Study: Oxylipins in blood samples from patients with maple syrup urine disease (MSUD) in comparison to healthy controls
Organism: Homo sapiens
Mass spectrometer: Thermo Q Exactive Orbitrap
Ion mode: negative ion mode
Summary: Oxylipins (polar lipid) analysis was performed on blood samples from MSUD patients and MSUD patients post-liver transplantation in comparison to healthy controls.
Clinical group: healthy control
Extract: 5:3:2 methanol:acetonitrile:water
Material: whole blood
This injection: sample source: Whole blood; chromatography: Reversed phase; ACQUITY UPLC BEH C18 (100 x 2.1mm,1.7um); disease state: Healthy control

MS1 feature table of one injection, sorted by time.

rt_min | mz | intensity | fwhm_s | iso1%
2.18 | 403.089 | 4.2e4 | 1 | -
2.18 | 527.287 | 4.2e4 | 3 | -
2.19 | 331.130 | 4.3e5 | 4 | 24
2.19 | 288.128 | 6.3e4 | 2 | -
2.19 | 329.115 | 1.7e5 | 4 | 23
2.19 | 377.136 | 1.4e5 | 4 | -
2.19 | 610.191 | 8.3e4 | 6 | 65
2.19 | 399.118 | 8.1e4 | 4 | -
2.19 | 407.208 | 6.4e4 | 3 | -
2.20 | 212.979 | 5.1e4 | 20 | -
2.21 | 160.975 | 1.8e5 | 5 | -
2.21 | 335.650 | 1.5e5 | 4 | 38
2.21 | 413.201 | 7.7e4 | 3 | -
2.21 | 225.060 | 5.2e4 | 56 | -
2.21 | 116.931 | 5.1e4 | 10 | -
2.22 | 387.185 | 2.0e5 | 3 | 25
2.22 | 155.070 | 1.4e5 | 11 | -
2.22 | 445.208 | 1.1e5 | 4 | -
2.22 | 138.018 | 1.1e5 | 43 | -
2.22 | 411.118 | 8.4e4 | 3 | -
2.22 | 524.300 | 7.2e4 | 30 | -
2.22 | 574.241 | 6.8e4 | 8 | -
2.22 | 127.075 | 6.1e4 | 84 | -
2.22 | 409.224 | 6.0e4 | 2 | -
2.22 | 116.924 | 5.9e4 | 5 | -
2.22 | 211.097 | 5.8e4 | 11 | -
2.22 | 246.075 | 4.3e4 | 8 | -
2.22 | 299.104 | 8.3e4 | 4 | -
2.22 | 229.144 | 6.3e4 | 23 | -
2.23 | 214.145 | 1.4e5 | 10 | -
2.24 | 199.097 | 3.2e5 | 5 | 13
2.24 | 155.107 | 6.8e4 | 10 | -
2.24 | 462.178 | 4.9e5 | 4 | 24
2.24 | 182.988 | 2.1e5 | 6 | -
2.24 | 160.975 | 1.7e5 | 2 | -
2.24 | 168.030 | 4.4e4 | 3 | -
2.24 | 443.211 | 4.3e4 | 3 | -
2.25 | 385.170 | 1.8e5 | 3 | 24
2.25 | 283.119 | 1.4e5 | 4 | -
2.25 | 375.120 | 1.1e5 | 8 | -
